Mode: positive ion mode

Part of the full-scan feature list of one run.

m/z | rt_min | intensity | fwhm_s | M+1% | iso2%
603.519 | 17.33 | 1.2e2 | 8 | - | -
461.355 | 17.33 | 9.7e1 | 3 | - | -
490.414 | 17.33 | 9.6e1 | 10 | - | -
948.675 | 17.33 | 6.7e1 | 7 | - | -
426.386 | 17.33 | 5.6e1 | 12 | - | -
789.590 | 17.33 | 4.4e1 | 6 | - | -
377.300 | 17.33 | 4.0e1 | 5 | - | -
424.355 | 17.34 | 1.4e2 | 32 | - | -
478.411 | 17.34 | 1.3e2 | 14 | - | -
688.515 | 17.34 | 1.2e2 | 4 | - | -
603.534 | 17.34 | 1.1e2 | 6 | - | -
555.443 | 17.34 | 9.1e1 | 3 | - | -
763.498 | 17.34 | 8.5e1 | 5 | - | -
625.518 | 17.34 | 7.9e1 | 6 | - | -
611.490 | 17.34 | 7.0e1 | 5 | - | -
406.320 | 17.34 | 5.1e1 | 9 | - | -
899.730 | 17.34 | 4.6e1 | 8 | - | -
215.123 | 17.34 | 4.3e1 | 12 | - | -
787.596 | 17.34 | 3.7e1 | 5 | - | -
584.480 | 17.35 | 1.3e2 | 6 | - | -
621.571 | 17.35 | 1.3e2 | 7 | - | -
676.633 | 17.35 | 1.1e2 | 7 | - | -
641.525 | 17.35 | 1.1e2 | 6 | - | -
569.451 | 17.35 | 1.0e2 | 6 | - | -
728.595 | 17.35 | 9.5e1 | 9 | - | -
423.342 | 17.35 | 9.0e1 | 3 | - | -
655.544 | 17.35 | 8.8e1 | 9 | - | -
644.476 | 17.35 | 8.0e1 | 6 | - | -
313.225 | 17.35 | 7.5e1 | 6 | - | -
409.338 | 17.35 | 7.1e1 | 4 | - | -
533.340 | 17.35 | 6.9e1 | 3 | - | -
460.368 | 17.35 | 6.3e1 | 2 | - | -
354.279 | 17.35 | 5.8e1 | 14 | - | -
291.246 | 17.35 | 5.7e1 | 42 | - | -
758.568 | 17.35 | 4.8e1 | 7 | - | -
719.673 | 17.35 | 4.7e1 | 5 | - | -
547.363 | 17.35 | 4.2e1 | 6 | - | -
999.242 | 17.35 | 4.1e1 | 6 | - | -
904.653 | 17.36 | 1.4e2 | 4 | 54 | -
605.547 | 17.36 | 1.3e2 | 9 | - | -
609.573 | 17.36 | 1.3e2 | 5 | - | -
619.560 | 17.36 | 1.3e2 | 9 | - | -
601.496 | 17.36 | 1.2e2 | 4 | - | -
473.353 | 17.36 | 1.1e2 | 16 | - | -
504.428 | 17.36 | 1.1e2 | 18 | - | -
526.516 | 17.36 | 1.1e2 | 4 | - | -
631.555 | 17.36 | 1.1e2 | 19 | - | -
712.593 | 17.36 | 1.1e2 | 10 | - | -
909.613 | 17.36 | 9.4e1 | 4 | - | -
407.324 | 17.36 | 9.3e1 | 3 | - | -
673.592 | 17.36 | 7.7e1 | 5 | - | -
612.147 | 17.36 | 7.5e1 | 6 | 60 | -
336.283 | 17.36 | 6.4e1 | 5 | - | -
402.284 | 17.36 | 6.4e1 | 9 | - | -
371.272 | 17.36 | 6.3e1 | 5 | - | -
322.284 | 17.36 | 5.0e1 | 4 | - | -
862.655 | 17.36 | 4.1e1 | 3 | - | -
523.476 | 17.37 | 1.3e2 | 6 | - | -
503.404 | 17.37 | 1.2e2 | 7 | - | -
544.454 | 17.37 | 1.2e2 | 20 | - | -
547.472 | 17.37 | 1.2e2 | 16 | - | -
631.560 | 17.37 | 1.0e2 | 6 | - | -
391.278 | 17.37 | 9.9e1 | 18 | - | -
652.523 | 17.37 | 7.3e1 | 5 | - | -
713.576 | 17.37 | 7.1e1 | 5 | - | -
898.724 | 17.37 | 7.1e1 | 5 | - | -
918.678 | 17.37 | 6.5e1 | 5 | - | -
433.331 | 17.37 | 6.3e1 | 9 | - | -
833.200 | 17.37 | 6.2e1 | 7 | - | -
431.321 | 17.37 | 5.8e1 | 14 | - | -
906.687 | 17.37 | 5.7e1 | 6 | - | -
367.305 | 17.37 | 4.8e1 | 7 | - | -
358.255 | 17.37 | 3.7e1 | 3 | - | -
561.487 | 17.38 | 1.2e2 | 10 | - | -
533.456 | 17.38 | 1.2e2 | 14 | - | -
559.462 | 17.38 | 1.0e2 | 5 | - | -
408.341 | 17.38 | 9.6e1 | 15 | - | -
639.516 | 17.38 | 8.8e1 | 12 | - | -
658.604 | 17.38 | 8.7e1 | 6 | - | -
692.670 | 17.38 | 7.8e1 | 3 | - | -
447.354 | 17.38 | 7.8e1 | 5 | - | -
663.433 | 17.38 | 6.7e1 | 8 | - | -
555.540 | 17.38 | 6.6e1 | 7 | - | -
651.635 | 17.38 | 6.5e1 | 4 | - | -
470.443 | 17.38 | 6.2e1 | 9 | - | -
881.577 | 17.38 | 5.8e1 | 3 | - | -
679.658 | 17.38 | 5.0e1 | 4 | - | -
865.591 | 17.39 | 1.1e2 | 3 | - | -
617.552 | 17.39 | 9.7e1 | 4 | - | -
488.392 | 17.39 | 9.3e1 | 11 | - | -
702.656 | 17.39 | 7.6e1 | 15 | - | -
555.423 | 17.39 | 6.6e1 | 5 | - | -
653.651 | 17.39 | 5.4e1 | 6 | - | -
368.299 | 17.39 | 5.1e1 | 8 | - | -
875.647 | 17.39 | 4.5e1 | 4 | - | -
635.585 | 17.39 | 1.4e2 | 9 | - | -
577.518 | 17.39 | 1.3e2 | 3 | - | -
479.408 | 17.39 | 1.1e2 | 9 | - | -
652.633 | 17.39 | 1.1e2 | 4 | - | -
680.631 | 17.39 | 1.1e2 | 5 | - | -
